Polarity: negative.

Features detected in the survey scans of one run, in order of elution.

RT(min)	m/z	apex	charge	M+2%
14.33	189.861	9.1e0	-	-
14.33	421.230	2.0e1	-	-
14.33	113.927	1.3e1	-	-
14.33	123.905	6.2e0	-	-
14.33	473.324	4.1e0	-	-
14.34	125.934	1.5e1	-	-
14.34	174.830	9.8e0	-	-
14.35	168.835	1.8e1	-	-
14.35	353.203	1.6e1	-	-
14.35	713.169	1.3e1	-	-
14.35	714.186	5.1e0	-	-
14.36	183.020	7.1e0	-	-
14.38	170.834	2.6e1	-	-
14.38	310.741	9.1e0	-	-
14.40	153.876	7.1e0	-	-
14.41	172.830	2.2e1	-	-
14.41	707.474	1.7e1	-	-
14.42	216.856	2.1e1	-	-
14.43	199.854	3.8e1	-	-
14.43	102.931	1.3e1	-	-
14.44	136.895	2.5e1	-	-
14.44	137.008	2.0e1	-	-
14.44	321.223	5.1e0	-	-
14.47	421.225	1.8e1	-	-
14.48	172.869	8.1e0	-	-
14.49	102.927	8.0e0	-	-
14.51	137.007	1.9e1	-	-
14.52	125.930	2.5e1	-	-
14.52	112.986	1.4e1	-	-
14.52	653.280	9.0e0	-	-
14.52	169.873	6.1e0	-	-
14.53	135.891	6.1e0	-	-
14.53	297.786	4.7e0	-	-
14.54	272.799	7.6e0	-	-
14.55	705.451	1.4e1	-	-
14.55	114.937	2.1e1	-	-
14.55	713.173	1.2e1	-	-
14.55	123.907	7.7e0	-	-
14.57	216.852	1.9e1	-	-
14.58	210.828	1.2e1	-	-
14.58	425.113	8.1e0	-	-
14.59	168.839	2.3e1	-	-
14.60	161.866	1.3e1	-	-
14.61	197.809	8.1e0	-	-
14.62	172.832	2.7e1	-	-
14.62	112.985	1.3e1	-	-
14.63	113.928	1.5e1	-	-
14.64	655.423	3.0e1	-	-
14.65	199.853	3.7e1	-	-
14.65	145.923	1.2e1	-	-
14.65	123.903	1.1e1	-	-
14.66	486.286	1.2e1	-	-
14.66	101.931	1.9e1	-	-
14.66	178.856	8.1e0	-	-
14.67	161.870	1.1e1	-	-
14.67	125.900	9.0e0	-	-
14.67	135.899	8.1e0	-	-
14.68	197.855	1.0e1	-	-
14.69	293.184	2.4e1	-	-
14.70	125.931	2.4e1	-	-
14.71	200.856	2.9e1	-	-
14.71	112.988	1.6e1	-	-
14.71	170.835	2.8e1	-	-
14.71	174.868	2.4e1	-	-
14.71	129.933	5.1e0	-	-
14.73	293.179	2.5e1	-	-
14.73	409.252	2.2e1	-	-
14.73	195.815	7.1e0	-	-
14.74	118.932	1.0e1	-	-
14.75	207.846	4.9e0	-	-
14.76	326.192	1.1e1	-	-
14.76	210.824	7.1e0	-	-
14.76	114.932	2.2e1	-	-
14.77	485.284	2.7e1	-	-
14.77	409.240	2.0e1	-	-
14.78	142.936	1.0e1	-	-
14.78	174.827	6.1e0	-	-
14.78	173.862	5.1e0	-	-
14.79	174.866	1.5e1	-	-
14.79	112.982	1.4e1	-	-
14.79	208.829	1.3e1	-	-
14.79	457.790	7.5e0	-	-
14.81	113.930	1.7e1	-	-
14.82	127.930	8.1e0	-	-
14.82	406.274	1.3e1	-	-
14.83	137.013	1.3e1	-	-
14.86	681.469	1.3e1	-	-
14.86	201.851	1.2e1	-	-
14.86	168.840	1.1e1	-	-
14.87	144.925	3.5e1	-	-
14.87	142.947	7.1e0	-	-
14.88	102.936	2.2e1	-	-
14.88	705.456	1.7e1	-	-
14.88	118.932	1.6e1	-	-
14.88	925.230	1.4e1	-	-
14.89	761.453	8.1e0	-	-
14.89	443.304	7.1e0	-	-
14.90	208.828	9.4e0	-	-
14.91	114.937	2.1e1	-	-
14.92	136.893	3.8e1	-	-
14.92	112.983	1.6e1	-	-
14.92	210.825	1.2e1	-	-
14.92	706.482	7.5e0	-	-
14.92	162.837	6.1e0	-	-
14.93	118.925	2.1e1	-	-
14.93	175.866	8.6e0	-	-
14.93	585.362	5.1e0	-	-
14.93	697.474	9.1e0	-	-
14.94	102.932	1.3e1	-	-
14.95	451.327	1.0e1	-	-
14.98	707.471	2.4e1	-	-
14.98	104.932	5.1e0	-	-
15.00	293.181	3.8e1	-	-
15.00	421.230	2.1e1	-	-
15.00	234.820	1.9e1	-	-
15.00	168.841	1.5e1	-	-
15.01	713.196	1.6e1	-	-
15.01	102.951	8.1e0	-	-
15.02	485.281	3.2e1	-	-
15.02	170.831	1.7e1	-	-
15.02	184.858	1.4e1	-	-
15.02	189.854	1.1e1	-	-
15.02	494.105	1.1e1	-	-
15.03	407.264	1.2e1	-	-
15.03	123.900	1.1e1	-	-
15.04	714.184	8.1e0	-	-
15.04	172.868	1.3e1	-	-
15.04	272.785	1.2e1	-	-
15.04	263.166	1.1e1	-	-
15.05	805.587	6.1e0	-	-
15.07	176.858	1.5e1	-	-
15.08	713.175	1.7e1	-	-
15.08	197.860	1.6e1	-	-
15.08	102.933	1.4e1	-	-
15.08	161.860	5.1e0	-	-
15.09	113.930	2.4e1	-	-
15.09	485.287	2.6e1	-	-
15.11	925.234	1.2e1	-	-
15.11	339.207	6.6e0	-	-
15.12	208.829	2.5e1	-	-
15.13	276.792	2.2e1	-	-
15.13	201.854	1.8e1	-	-
15.13	706.457	1.3e1	-	-
15.14	274.788	3.2e1	-	-
15.14	457.325	1.4e1	-	-
15.15	325.186	3.5e1	-	-
15.15	169.878	1.3e1	-	-
15.15	316.792	1.0e1	-	-
15.16	807.467	1.2e1	-	-
15.16	190.857	1.1e1	-	-
15.16	433.328	1.0e1	-	-
15.17	795.523	3.5e1	-	-
15.18	174.865	2.6e1	-	-
15.18	713.185	2.3e1	-	-
15.19	234.824	2.7e1	-	-
15.19	272.790	2.0e1	-	-
15.19	283.784	1.8e1	-	-
15.19	197.852	1.6e1	-	-
15.19	691.567	8.1e0	-	-
15.20	112.984	2.4e1	-	-
15.20	278.781	1.1e1	-	-
15.20	290.786	1.6e1	-	-
15.20	341.721	1.0e1	-	-
15.20	641.435	8.2e0	-	-
15.21	283.789	1.9e1	-	-
15.21	217.855	1.8e1	-	-
15.23	101.928	3.2e1	-	-
15.23	585.363	1.2e1	-	-
15.23	132.870	8.1e0	-	-
15.23	486.276	7.1e0	-	-
15.24	118.929	2.8e1	-	-
15.25	113.927	3.8e1	-	-
15.25	118.901	1.6e1	-	-
15.26	485.279	3.1e1	-	-
15.26	125.899	7.7e0	-	-
15.27	101.933	3.5e1	-	-
15.27	326.185	1.0e1	-	-
15.28	707.468	2.9e1	-	-
15.28	788.529	1.0e1	-	-
15.28	669.495	7.9e0	-	-
15.29	585.369	1.4e1	-	-
15.29	169.880	1.2e1	-	-
15.30	145.928	1.4e1	-	-
15.30	683.504	8.1e0	-	-
15.31	274.793	3.8e1	-	-
15.31	421.232	2.3e1	-	-
15.31	137.010	7.1e0	-	-
15.31	559.244	1.4e1	-	-
15.31	135.893	1.2e1	-	-
15.32	174.866	3.2e1	-	-
15.32	114.933	3.0e1	-	-
15.32	210.821	1.7e1	-	-
15.32	197.861	1.7e1	-	-
15.32	390.700	1.5e1	-	-
15.32	806.603	8.1e0	-	-
15.33	457.328	3.0e1	-	-
15.33	705.450	2.2e1	-	-
15.33	306.751	1.0e1	-	-
15.33	126.930	7.6e0	-	-
15.34	234.828	1.6e1	-	-
15.34	263.172	1.4e1	-	-
15.34	290.781	1.4e1	-	-
15.35	795.513	3.6e1	-	-
15.35	310.747	1.6e1	-	-
15.35	316.781	1.4e1	-	-
15.36	197.856	1.9e1	-	-
15.37	395.266	1.7e1	-	-
15.37	183.857	1.4e1	-	-
15.37	135.897	1.3e1	-	-
15.38	713.192	2.3e1	-	-
15.40	485.276	2.7e1	-	-
15.40	458.327	8.1e0	-	-
15.41	184.863	2.2e1	-	-
15.42	494.106	7.1e0	-	-
15.42	325.181	3.3e1	-	-
15.42	123.902	1.6e1	-	-
15.42	172.864	1.3e1	-	-
15.43	412.677	1.1e1	-	-
15.45	113.926	3.3e1	-	-
15.45	208.822	1.6e1	-	-
15.46	118.927	2.3e1	-	-
15.47	189.853	1.5e1	-	-
15.47	263.168	1.3e1	-	-
15.48	339.209	1.3e1	-	-
15.49	796.526	2.6e1	-	-
15.49	485.288	2.3e1	-	-
15.49	310.746	2.0e1	-	-
15.49	299.253	9.1e0	-	-
15.50	454.675	6.1e0	-	-
15.51	293.178	3.5e1	-	-
15.51	174.864	2.7e1	-	-
15.51	102.938	2.4e1	-	-
15.52	406.269	3.6e1	-	-
15.52	821.536	3.6e1	-	-
15.53	274.792	2.5e1	-	-
15.53	184.862	1.9e1	-	-
15.53	267.787	9.1e0	-	-
15.54	118.905	1.2e1	-	-
15.55	705.463	1.8e1	-	-
15.55	183.861	1.3e1	-	-
15.56	167.864	1.1e1	-	-
15.57	276.787	1.7e1	-	-
15.57	283.785	1.7e1	-	-
15.57	395.259	1.3e1	-	-
15.58	263.168	1.3e1	-	-
15.59	274.789	3.5e1	-	-
15.59	713.189	2.8e1	-	-
15.59	176.858	8.3e0	-	-
15.60	135.903	1.0e1	-	-
15.61	465.323	2.1e1	-	-
15.61	263.161	2.1e1	-	-
15.62	381.284	3.1e1	-	-
15.62	217.852	1.5e1	-	-
15.63	114.933	3.6e1	-	-
15.63	789.183	1.3e1	-	-
15.63	306.754	1.0e1	-	-
15.63	668.517	8.1e0	-	-
15.64	406.270	3.6e1	-	-
15.64	485.288	3.2e1	-	-
15.64	714.159	1.2e1	-	-
15.64	292.770	1.1e1	-	-
15.64	123.898	1.0e1	-	-
15.65	144.921	3.7e1	-	-
15.65	183.859	1.5e1	-	-
15.67	925.239	2.2e1	-	-
15.67	961.606	1.9e1	-	-
15.67	847.491	1.2e1	-	-
15.68	406.274	3.0e1	-	-
15.68	153.875	7.5e0	-	-
15.69	950.577	8.9e0	-	-
15.70	118.928	2.1e1	-	-
15.70	613.406	1.4e1	-	-
15.70	486.300	1.2e1	-	-
15.70	1033.546	1.6e1	-	-
15.70	217.856	1.5e1	-	-
15.70	141.930	1.0e1	-	-
15.72	325.186	3.0e1	-	-
15.73	272.795	2.2e1	-	-
15.73	697.541	7.1e0	-	-
15.74	374.717	1.6e1	-	-
15.75	201.854	3.2e1	-	-
15.75	184.864	3.1e1	-	-
15.75	234.822	2.7e1	-	-
15.75	310.748	1.4e1	-	-
15.75	951.560	1.4e1	-	-
15.76	222.846	1.2e1	-	-
15.77	174.866	1.8e1	-	-
15.78	299.776	1.7e1	-	-
15.78	210.821	1.6e1	-	-
15.80	683.499	1.2e1	-	-
15.80	641.414	1.0e1	-	-
15.80	185.860	9.1e0	-	-
15.80	267.776	7.1e0	-	-
15.80	429.075	9.1e0	-	-
15.81	144.921	3.6e1	-	-
15.81	325.186	3.0e1	-	-
15.81	283.779	1.3e1	-	-
15.81	486.280	1.0e1	-	-
15.81	160.911	7.1e0	-	-
15.82	201.861	3.1e1	-	-
15.83	713.173	3.1e1	-	-
15.83	613.394	3.1e1	-	-
15.83	807.456	1.6e1	-	-
15.83	789.224	8.1e0	-	-
15.84	485.281	3.0e1	-	-
15.84	357.160	2.6e1	-	-
15.84	263.169	2.3e1	-	-
15.84	713.186	2.1e1	-	-
15.84	118.900	1.2e1	-	-
15.84	339.203	8.1e0	-	-
15.84	494.108	6.8e0	-	-
15.85	255.235	1.7e1	-	-
15.85	806.631	1.5e1	-	-
15.85	403.165	1.4e1	-	-
15.86	950.559	1.1e1	-	-
15.87	925.242	2.3e1	-	-
15.88	374.715	1.4e1	-	-
15.90	208.830	2.0e1	-	-
15.91	197.859	1.5e1	-	-
15.91	145.923	1.3e1	-	-
15.93	465.334	1.8e1	-	-
15.94	114.937	2.9e1	-	-
15.94	713.192	2.7e1	-	-
15.94	710.563	7.1e0	-	-
15.95	183.858	1.3e1	-	-
15.96	805.613	2.5e1	-	-
15.96	453.322	2.0e1	-	-
15.97	222.844	1.0e1	-	-
15.97	453.342	2.7e1	-	-
15.97	499.371	2.1e1	-	-
15.97	185.870	7.1e0	-	-
15.98	201.855	3.3e1	-	-
15.98	135.896	1.2e1	-	-
15.98	160.844	1.2e1	-	-
15.99	218.826	2.7e1	-	-
15.99	316.790	7.7e0	-	-
16.01	202.860	1.1e1	-	-
16.01	949.557	9.1e0	-	-
16.01	155.867	7.1e0	-	-
16.02	713.174	2.5e1	-	-
16.02	407.274	1.8e1	-	-
16.02	475.305	7.4e0	-	-
16.02	197.814	2.0e1	-	-
16.02	123.906	1.0e1	-	-
16.02	217.856	1.0e1	-	-
16.03	118.900	1.4e1	-	-
16.04	201.858	3.6e1	-	-
16.04	114.933	2.6e1	-	-
16.04	656.498	1.9e1	-	-
16.04	707.490	1.4e1	-	-
16.04	385.711	8.1e0	-	-
16.05	409.285	2.5e1	-	-
16.05	521.344	1.3e1	-	-
16.05	383.701	1.2e1	-	-
16.05	486.298	8.3e0	-	-
16.06	959.578	2.9e1	-	-
16.06	283.780	1.6e1	-	-
16.06	169.876	1.3e1	-	-
16.08	216.855	3.5e1	-	-
16.08	926.240	1.8e1	-	-
16.08	274.788	1.5e1	-	-
16.08	961.623	8.1e0	-	-
16.08	495.320	6.9e0	-	-
16.08	198.863	2.0e1	-	-
16.09	407.265	1.7e1	-	-
16.09	109.937	6.1e0	-	-
16.11	293.180	3.2e1	-	-
16.11	102.931	1.7e1	-	-
16.11	241.797	8.1e0	-	-
16.12	925.231	2.4e1	-	-
16.12	959.599	2.2e1	-	-
16.12	162.841	1.9e1	-	-
16.12	195.811	1.4e1	-	-
16.12	468.322	1.2e1	-	-
16.13	222.840	1.5e1	-	-
16.13	216.851	2.9e1	-	-
16.13	308.752	2.2e1	-	-
16.13	123.903	1.5e1	-	-
16.13	691.537	1.3e1	-	-
16.13	258.804	6.1e0	-	-
16.14	325.179	2.9e1	-	-
16.14	272.791	2.3e1	-	-
16.14	913.561	7.1e0	-	-
16.15	705.471	2.0e1	-	-
16.15	901.663	1.4e1	-	-
16.15	306.750	1.3e1	-	-
16.15	182.997	8.1e0	-	-
16.16	467.315	3.2e1	-	-
16.16	293.175	3.2e1	-	-
16.17	185.858	8.6e0	-	-
16.17	126.933	8.1e0	-	-
16.17	466.334	8.1e0	-	-
16.17	120.903	7.1e0	-	-
16.18	135.899	1.6e1	-	-
16.18	294.182	1.1e1	-	-
16.18	697.478	9.9e0	-	-
16.18	790.213	5.1e0	-	-
16.19	481.331	3.6e1	-	-
16.19	118.928	2.2e1	-	-
16.19	452.317	9.1e0	-	-
